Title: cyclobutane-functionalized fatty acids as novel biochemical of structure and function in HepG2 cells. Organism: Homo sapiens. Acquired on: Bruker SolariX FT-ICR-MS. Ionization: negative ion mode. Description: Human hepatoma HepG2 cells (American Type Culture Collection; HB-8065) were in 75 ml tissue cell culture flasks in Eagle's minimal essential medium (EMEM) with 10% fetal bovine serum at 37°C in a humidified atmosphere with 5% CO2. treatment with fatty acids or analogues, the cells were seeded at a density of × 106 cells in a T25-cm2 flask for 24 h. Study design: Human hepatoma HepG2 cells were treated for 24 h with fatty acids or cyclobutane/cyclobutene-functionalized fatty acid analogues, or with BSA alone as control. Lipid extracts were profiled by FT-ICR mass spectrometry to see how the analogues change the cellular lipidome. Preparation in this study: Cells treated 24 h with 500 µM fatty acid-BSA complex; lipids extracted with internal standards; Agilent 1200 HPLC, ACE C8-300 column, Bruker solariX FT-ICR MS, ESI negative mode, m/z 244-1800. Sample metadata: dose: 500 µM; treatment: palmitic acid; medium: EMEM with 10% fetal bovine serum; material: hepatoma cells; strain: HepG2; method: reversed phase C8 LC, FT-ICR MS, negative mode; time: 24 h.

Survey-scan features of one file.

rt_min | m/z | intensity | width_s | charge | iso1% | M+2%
24.91 | 1012.593 | 2.1e5 | 12 | - | - | -
24.91 | 1038.607 | 1.4e5 | 17 | - | - | -
24.92 | 762.516 | 1.5e5 | 25 | - | - | -
24.95 | 762.490 | 4.5e6 | 11 | 1 | 39 | 12
24.95 | 254.179 | 2.4e5 | 11 | 3 | 45 | -
24.95 | 1651.005 | 1.6e5 | 9 | 1 | 111 | -
24.98 | 800.525 | 4.5e5 | 102 | - | - | -
24.98 | 806.558 | 1.6e5 | 23 | - | - | -
25.00 | 645.438 | 2.4e5 | 25 | 1 | 35 | -
25.00 | 685.491 | 2.4e5 | 10 | 1 | 60 | -
25.01 | 788.505 | 2.9e6 | 11 | 1 | 52 | 12
25.01 | 262.852 | 1.5e5 | 11 | 3 | 53 | -
25.03 | 913.556 | 7.4e5 | 12 | 1 | 55 | 19
25.04 | 295.868 | 4.0e5 | 13 | 3 | 84 | -
25.04 | 1677.021 | 1.6e5 | 13 | - | - | -
25.06 | 711.505 | 1.9e5 | 5 | 1 | 44 | -
25.09 | 1678.021 | 1.8e5 | 9 | - | - | -
25.12 | 295.868 | 1.0e6 | 9 | - | - | -
25.13 | 1776.019 | 3.5e5 | 6 | 1 | 106 | 74
25.13 | 700.478 | 1.6e5 | 13 | 1 | 53 | -
25.13 | 443.776 | 1.5e5 | 9 | 2 | 54 | -
25.15 | 887.541 | 1.7e7 | 9 | 1 | 55 | 16
25.15 | 443.794 | 2.4e5 | 11 | 2 | 53 | -
25.16 | 296.203 | 5.1e5 | 5 | - | - | -
25.16 | 1627.004 | 3.5e5 | 10 | 1 | 91 | -
25.16 | 955.525 | 2.1e5 | 10 | - | - | -
25.16 | 194.176 | 2.0e5 | 11 | - | - | -
25.16 | 536.497 | 1.5e5 | 10 | 1 | 42 | -
25.16 | 1425.012 | 1.5e5 | 9 | - | - | -
25.18 | 582.500 | 3.9e6 | 11 | 1 | 34 | 8
25.18 | 599.490 | 3.6e5 | 9 | 1 | 36 | -
25.19 | 246.179 | 6.0e5 | 5 | 3 | 55 | -
25.19 | 739.468 | 1.5e5 | 9 | - | - | -
25.22 | 810.509 | 2.2e6 | 15 | 1 | 47 | 13
25.22 | 950.614 | 3.6e5 | 11 | 1 | 50 | 28
25.27 | 875.542 | 5.6e5 | 12 | 1 | 51 | 30
25.27 | 254.851 | 2.9e5 | 6 | - | - | -
25.27 | 608.515 | 2.8e5 | 8 | - | - | -
25.27 | 810.489 | 1.7e5 | 17 | - | - | -
25.27 | 810.530 | 1.7e5 | 9 | - | - | -
25.27 | 1549.970 | 1.6e5 | 13 | - | - | -
25.30 | 246.179 | 1.4e6 | 6 | 3 | 45 | -
25.30 | 901.556 | 4.0e5 | 11 | 1 | 58 | -
25.31 | 1551.974 | 1.6e5 | 5 | - | - | -
25.31 | 738.441 | 1.5e5 | 18 | - | - | -
25.33 | 1477.956 | 1.1e6 | 9 | 1 | 87 | 42
25.33 | 1499.956 | 2.2e5 | 11 | 1 | 112 | -
25.33 | 662.496 | 1.9e5 | 8 | - | - | -
25.33 | 738.544 | 1.8e5 | 11 | 1 | 73 | -
25.33 | 147.709 | 1.7e5 | 12 | - | - | -
25.34 | 863.543 | 3.3e6 | 10 | 1 | 47 | 13
25.34 | 369.262 | 3.6e5 | 12 | 2 | 46 | -
25.34 | 255.185 | 2.9e5 | 5 | - | - | -
25.34 | 1520.000 | 2.0e5 | 11 | 1 | 98 | 53
25.34 | 1498.015 | 1.8e5 | 9 | - | - | -
25.34 | 287.868 | 1.7e5 | 10 | 3 | 43 | -
25.34 | 1602.998 | 1.6e5 | 7 | 1 | 93 | 70
25.36 | 738.492 | 2.5e7 | 13 | 1 | 42 | 11
25.36 | 246.179 | 1.6e6 | 8 | - | - | -
25.36 | 369.249 | 2.3e5 | 11 | - | - | -
25.36 | 1524.032 | 1.8e5 | 13 | 1 | 139 | -
25.36 | 788.570 | 1.6e5 | 12 | 1 | 72 | -
25.36 | 1441.008 | 1.5e5 | 9 | - | - | -
25.37 | 760.496 | 2.8e6 | 21 | 1 | 43 | -
25.37 | 741.501 | 5.1e5 | 12 | 1 | 24 | -
25.37 | 1630.022 | 2.5e5 | 11 | 1 | 50 | -
25.37 | 661.492 | 2.2e5 | 11 | - | - | -
25.39 | 1503.966 | 1.2e6 | 9 | 1 | 94 | 42
25.40 | 1428.944 | 1.6e5 | 13 | - | - | -
25.40 | 1547.017 | 1.4e5 | 11 | 1 | 86 | -
25.42 | 764.506 | 1.6e7 | 12 | 1 | 46 | 11
25.42 | 254.851 | 8.7e5 | 12 | 3 | 45 | -
25.42 | 1529.986 | 6.6e5 | 8 | 1 | 78 | 46
25.42 | 1454.962 | 4.6e5 | 14 | - | - | -
25.42 | 1525.977 | 2.3e5 | 17 | 1 | 95 | 50
25.42 | 382.270 | 2.3e5 | 12 | 2 | 47 | -
25.43 | 584.516 | 3.4e5 | 10 | 1 | 52 | -
25.45 | 762.502 | 3.1e5 | 22 | - | - | -
25.45 | 1655.035 | 2.0e5 | 6 | - | - | -
25.45 | 1546.012 | 1.4e5 | 16 | - | - | -
25.46 | 1453.959 | 5.3e5 | 10 | - | - | -
25.46 | 1427.943 | 2.3e5 | 12 | - | - | -
25.46 | 760.478 | 2.1e5 | 14 | 1 | 53 | -
25.46 | 253.514 | 1.4e5 | 25 | - | - | -
25.48 | 611.478 | 1.0e6 | 15 | 1 | 45 | -
25.48 | 724.314 | 6.3e5 | 9 | 1 | 28 | -
25.51 | 689.462 | 2.0e5 | 13 | - | - | -
25.52 | 1066.637 | 7.4e5 | 7 | 1 | 74 | 26
25.54 | 637.493 | 1.1e6 | 17 | 1 | 37 | -
25.54 | 1040.623 | 5.1e5 | 8 | 1 | 67 | 27
25.54 | 691.488 | 1.5e5 | 13 | - | - | -
25.55 | 688.478 | 8.7e6 | 13 | 1 | 39 | -
25.55 | 229.506 | 5.1e5 | 12 | 3 | 36 | -
25.55 | 1476.965 | 1.9e5 | 16 | - | - | -
25.55 | 1447.999 | 1.5e5 | 14 | - | - | -
25.57 | 786.510 | 1.8e6 | 22 | 1 | 46 | 13
25.57 | 238.178 | 8.0e5 | 5 | - | - | -
25.57 | 1377.934 | 3.1e5 | 8 | 1 | 65 | -
25.57 | 1551.988 | 1.4e5 | 13 | 1 | 117 | -
25.58 | 836.524 | 8.4e5 | 18 | 1 | 57 | 19
